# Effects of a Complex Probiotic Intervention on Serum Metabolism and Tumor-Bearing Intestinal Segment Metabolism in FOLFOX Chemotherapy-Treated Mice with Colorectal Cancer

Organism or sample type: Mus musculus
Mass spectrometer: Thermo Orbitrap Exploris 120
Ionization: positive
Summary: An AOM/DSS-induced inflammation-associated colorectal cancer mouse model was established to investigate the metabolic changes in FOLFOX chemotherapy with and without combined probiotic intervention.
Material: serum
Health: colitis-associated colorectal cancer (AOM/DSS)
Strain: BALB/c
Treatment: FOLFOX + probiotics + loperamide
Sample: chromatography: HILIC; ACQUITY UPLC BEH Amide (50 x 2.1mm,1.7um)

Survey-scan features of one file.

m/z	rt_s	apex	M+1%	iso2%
86.096	45	1.3e6	-	-
154.053	45	7.2e5	-	-
130.086	45	6.9e5	-	-
167.082	45	6.5e5	-	-
140.082	45	6.3e5	-	-
266.173	45	5.2e5	-	-
149.071	45	4.8e5	-	-
198.185	45	4.1e5	-	-
172.087	45	4.0e5	-	-
122.071	45	2.9e5	-	-
167.074	45	2.7e5	-	-
147.055	45	2.6e5	-	-
208.133	45	2.5e5	-	-
101.071	45	2.1e5	-	-
181.108	45	2.1e5	-	-
696.439	45	1.7e5	-	-
300.290	45	1.7e5	-	-
157.076	45	1.6e5	-	-
304.108	45	9.9e4	-	-
167.093	46	9.3e5	-	-
795.570	46	5.8e5	-	-
85.076	46	5.1e5	-	-
174.074	46	3.8e5	-	-
500.304	46	3.3e5	-	-
511.303	46	2.9e5	-	-
881.505	46	2.5e5	-	-
121.032	46	1.9e5	-	-
186.066	46	1.7e5	-	-
251.077	46	1.7e5	-	-
320.103	46	1.4e5	-	-
142.086	46	1.1e5	-	-
124.087	46	1.1e5	-	-
770.483	46	7.2e5	45	-
125.071	46	5.8e5	-	-
245.095	46	3.2e5	-	-
509.288	46	3.1e5	-	-
865.528	46	2.2e5	44	-
496.421	46	2.2e5	-	-
411.322	46	2.1e5	-	-
909.535	46	1.8e5	-	-
144.102	46	1.7e5	-	-
472.218	46	1.6e5	-	-
283.175	46	1.5e5	-	-
482.294	46	1.3e5	-	-
475.282	46	1.1e5	-	-
178.071	47	5.0e5	-	-
181.097	47	4.0e5	-	-
153.058	47	1.7e5	-	-
72.044	47	1.6e5	-	-
409.307	47	1.4e5	-	-
171.149	48	6.8e5	-	-
140.118	48	4.5e5	-	-
758.641	48	4.5e5	-	-
191.082	48	4.5e5	-	-
902.577	48	3.8e5	58	-
146.060	48	3.5e5	-	-
170.071	48	3.5e5	-	-
306.124	48	2.4e5	-	-
291.080	48	2.2e5	-	-
211.119	48	1.5e5	-	-
309.123	48	1.0e5	-	-
767.541	48	4.5e5	-	-
318.300	48	3.9e5	-	-
100.039	48	2.9e5	-	-
139.050	48	2.9e5	-	-
112.059	48	2.3e5	-	-
204.065	48	2.2e5	-	-
337.237	48	2.1e5	-	-
137.071	48	2.1e5	-	-
517.331	48	1.9e5	-	-
1046.594	48	1.7e5	-	-
232.118	48	1.4e5	-	-
883.518	48	1.3e5	-	-
142.123	48	1.2e5	-	-
192.048	49	2.7e6	11	-
209.074	49	1.4e6	10	-
186.222	49	1.0e6	-	-
289.031	49	4.6e5	-	-
221.092	49	3.7e5	-	-
311.013	49	3.6e5	-	-
400.306	49	3.5e5	-	-
326.987	49	3.3e5	-	-
524.371	49	2.8e5	-	-
146.081	49	1.7e5	-	-
355.188	49	1.4e5	-	-
185.071	49	1.4e5	-	-
171.055	49	1.1e5	-	-
465.286	49	1.1e5	-	-
893.562	49	1.1e5	-	-
821.650	49	9.7e4	-	-
776.581	50	2.0e6	45	-
774.564	50	1.0e6	50	-
430.390	50	9.7e5	25	-
372.274	50	7.0e5	23	-
118.086	50	2.8e5	-	-
339.214	50	2.6e5	-	-
307.108	50	2.6e5	-	-
331.190	50	1.7e5	-	-
464.283	50	1.6e5	-	-
88.022	50	1.1e5	-	-
416.301	50	6.7e5	25	-
317.211	50	6.6e5	19	-
429.373	50	5.1e5	-	-
128.082	50	4.7e5	-	-
388.269	50	2.5e5	-	-
308.139	50	2.4e5	-	-
223.169	50	1.7e5	-	-
174.022	50	1.4e5	-	-
179.107	50	1.3e5	-	-
577.482	50	1.1e5	-	-
142.061	50	1.1e5	-	-
86.287	50	8.6e4	-	-
413.338	50	8.5e4	-	-
428.373	51	9.6e5	-	-
301.216	51	6.0e5	-	-
319.227	51	5.5e5	25	-
393.204	51	3.4e5	-	-
139.112	51	2.7e5	-	-
209.023	51	2.2e5	-	-
519.404	51	2.2e5	-	-
235.119	51	1.7e5	-	-
291.113	51	1.4e5	-	-
152.071	51	1.3e5	-	-
289.183	51	1.1e5	-	-
299.201	51	9.5e4	-	-
237.149	52	7.5e5	-	-
377.230	52	4.1e5	22	-
85.040	52	2.9e5	-	-
351.178	52	2.5e5	-	-
166.050	52	2.1e5	-	-
102.066	52	1.4e5	-	-
121.966	52	8.7e4	-	-
175.083	52	2.4e6	5	-
197.065	52	2.0e6	5	-
144.982	52	9.2e5	-	-
103.050	52	9.1e5	-	-
213.038	52	5.5e5	-	-
212.164	52	4.9e5	-	-
146.980	52	4.4e5	-	-
115.050	52	4.2e5	-	-
758.499	52	2.6e5	-	-
167.997	52	9.8e4	-	-
110.071	53	3.2e5	-	-
426.358	53	1.3e5	-	-
279.232	53	1.2e5	-	-
788.519	53	1.2e5	-	-
193.046	53	1.1e5	-	-
186.007	53	1.1e5	-	-
312.217	54	4.4e5	-	-
132.987	54	2.1e5	-	-
189.066	54	2.0e5	-	-
239.164	54	2.0e5	-	-
772.494	54	1.7e5	-	-
148.961	54	1.4e5	-	-
789.555	54	1.3e5	-	-
417.225	54	1.2e5	-	-
791.413	54	1.1e5	-	-
370.259	54	8.6e4	-	-
143.034	54	8.1e4	-	-
311.183	54	2.4e5	-	-
293.113	54	1.7e5	-	-
533.287	54	1.4e5	-	-
417.305	54	1.1e5	-	-
390.156	54	1.0e5	-	-
393.225	55	9.4e5	21	-
409.199	55	6.2e5	22	-
202.217	55	3.0e5	-	-
97.040	55	2.9e5	-	-
154.098	55	2.7e5	-	-
491.277	55	1.9e5	-	-
213.060	55	1.7e5	-	-
814.535	55	1.2e5	-	-
176.090	55	1.0e5	-	-
103.039	55	1.0e5	-	-
206.066	55	9.7e4	-	-
133.079	55	8.9e4	-	-
126.066	55	8.0e4	-	-
352.129	55	8.0e4	-	-
88.503	55	7.8e4	-	-
826.562	56	4.4e5	39	-
750.563	56	4.1e5	48	-
385.306	56	2.7e5	26	-
143.082	56	2.3e5	-	-
204.077	56	1.2e5	-	-
212.103	56	1.1e5	-	-
775.441	56	1.1e5	-	-
852.642	56	1.0e5	-	-
850.569	56	9.8e4	-	-
512.306	56	8.6e4	-	-
741.529	56	8.3e4	-	-
137.046	56	1.2e6	-	-
145.076	56	8.3e5	-	-
457.023	56	6.2e5	-	-
441.049	56	4.3e5	-	-
222.058	56	2.7e5	-	-
258.984	56	2.1e5	-	-
493.293	56	2.0e5	-	-
270.112	56	1.9e5	-	-
300.253	56	1.9e5	-	-
139.123	56	1.9e5	-	-
